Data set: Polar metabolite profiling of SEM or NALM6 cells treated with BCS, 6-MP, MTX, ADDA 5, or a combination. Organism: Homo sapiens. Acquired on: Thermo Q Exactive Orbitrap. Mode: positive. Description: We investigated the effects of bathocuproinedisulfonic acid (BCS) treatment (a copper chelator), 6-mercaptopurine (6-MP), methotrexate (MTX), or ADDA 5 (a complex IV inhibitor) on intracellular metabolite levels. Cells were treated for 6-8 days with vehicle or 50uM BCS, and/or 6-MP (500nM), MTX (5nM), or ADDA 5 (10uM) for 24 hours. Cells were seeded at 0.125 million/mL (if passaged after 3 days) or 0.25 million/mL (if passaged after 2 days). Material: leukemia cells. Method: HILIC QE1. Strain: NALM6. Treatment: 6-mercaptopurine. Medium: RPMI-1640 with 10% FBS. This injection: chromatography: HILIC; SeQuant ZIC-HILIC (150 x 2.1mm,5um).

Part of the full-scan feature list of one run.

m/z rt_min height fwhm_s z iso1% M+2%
353.071 8.23 5.3e5 6 - - -
384.076 8.23 4.6e5 11 - - -
391.047 8.23 2.7e5 18 - - -
292.066 8.23 1.1e5 18 - - -
271.044 8.23 1.0e5 14 - - -
380.118 8.23 9.6e4 14 - - -
276.998 8.23 9.2e4 8 - - -
215.055 8.23 6.3e4 13 - - -
386.119 8.25 1.1e5 22 - - -
159.028 8.25 8.9e4 14 - - -
339.103 8.28 7.4e5 19 - - -
166.071 8.28 7.4e5 16 - - -
215.066 8.28 7.0e5 14 - - -
291.082 8.28 6.8e5 16 - - -
303.082 8.28 6.4e5 6 - - -
88.039 8.28 5.5e5 6 - - -
227.066 8.28 5.4e5 11 - - -
194.066 8.28 5.3e5 18 - - -
178.071 8.28 5.3e5 8 - - -
174.039 8.28 5.3e5 18 - - -
381.113 8.28 5.2e5 18 - - -
197.055 8.28 4.4e5 11 - - -
364.123 8.28 4.4e5 18 - - -
361.085 8.28 4.2e5 8 - - -
296.097 8.28 4.0e5 18 - - -
192.086 8.28 3.9e5 16 - - -
210.060 8.28 3.8e5 16 - - -
274.103 8.28 3.7e5 53 - - -
483.108 8.28 3.5e5 14 - - -
264.071 8.28 3.2e5 22 - - -
272.087 8.28 3.2e5 13 - - -
393.102 8.28 3.1e5 10 - - -
179.045 8.28 3.0e5 11 - - -
311.050 8.28 2.9e5 11 - - -
447.105 8.28 2.9e5 5 - - -
164.055 8.28 2.9e5 14 - - -
323.108 8.28 2.8e5 13 - - -
316.064 8.28 2.7e5 14 - - -
493.110 8.28 2.7e5 10 - - -
405.113 8.28 2.6e5 18 - - -
74.023 8.28 2.6e5 11 - - -
334.124 8.28 2.6e5 16 - - -
188.055 8.28 2.4e5 19 - - -
318.080 8.28 2.4e5 18 - - -
176.055 8.28 2.3e5 16 - - -
160.060 8.28 2.3e5 16 - - -
229.081 8.28 2.1e5 35 - - -
308.097 8.28 2.1e5 19 - - -
224.076 8.28 1.9e5 27 - - -
222.097 8.28 1.9e5 47 - - -
113.023 8.28 1.8e5 21 - - -
196.081 8.28 1.8e5 11 - - -
423.123 8.28 1.8e5 19 - - -
407.129 8.28 1.7e5 16 - - -
344.059 8.28 1.6e5 19 - - -
348.091 8.28 1.5e5 18 - - -
235.092 8.28 1.5e5 14 - - -
350.108 8.28 1.5e5 16 - - -
434.092 8.28 1.4e5 18 - - -
322.112 8.28 1.4e5 13 - - -
430.092 8.28 1.3e5 10 - - -
221.003 8.28 1.3e5 35 - - -
360.092 8.28 1.3e5 22 - - -
342.102 8.28 1.3e5 14 - - -
393.113 8.28 1.2e5 11 - - -
255.059 8.28 1.2e5 10 - - -
264.084 8.28 1.1e5 6 - - -
312.081 8.28 1.0e5 11 - - -
304.113 8.28 9.0e4 10 - - -
290.098 8.31 6.5e5 14 - - -
285.069 8.31 2.3e5 26 - - -
359.108 8.31 1.4e5 22 - - -
395.129 8.31 1.1e5 18 - - -
295.085 8.36 1.0e5 21 - - -
498.108 8.39 5.3e5 6 - - -
148.013 8.39 5.1e5 14 - - -
252.107 8.39 3.1e5 16 - - -
231.061 8.39 3.1e5 14 - - -
87.044 8.39 1.5e5 18 - - -
261.107 8.39 1.4e5 42 - - -
602.026 8.39 1.4e5 16 - - -
390.102 8.39 9.5e4 14 - - -
104.070 8.41 8.0e5 19 - - -
158.154 8.41 7.2e5 18 - - -
85.048 8.41 6.6e5 11 - - -
131.034 8.41 6.4e5 11 - - -
222.029 8.41 6.0e5 11 - - -
389.120 8.41 4.2e5 10 - - -
351.033 8.41 4.0e5 6 - - -
219.097 8.41 3.1e5 11 - - -
98.984 8.41 3.0e5 14 - - -
172.060 8.41 2.9e5 39 - - -
232.092 8.41 2.6e5 16 - - -
86.096 8.41 2.6e5 16 - - -
249.071 8.41 2.3e5 18 - - -
166.026 8.41 1.8e5 11 - - -
365.118 8.41 1.7e5 26 - - -
156.042 8.41 1.7e5 18 - - -
174.076 8.41 1.6e5 29 - - -
80.049 8.41 1.5e5 14 - - -
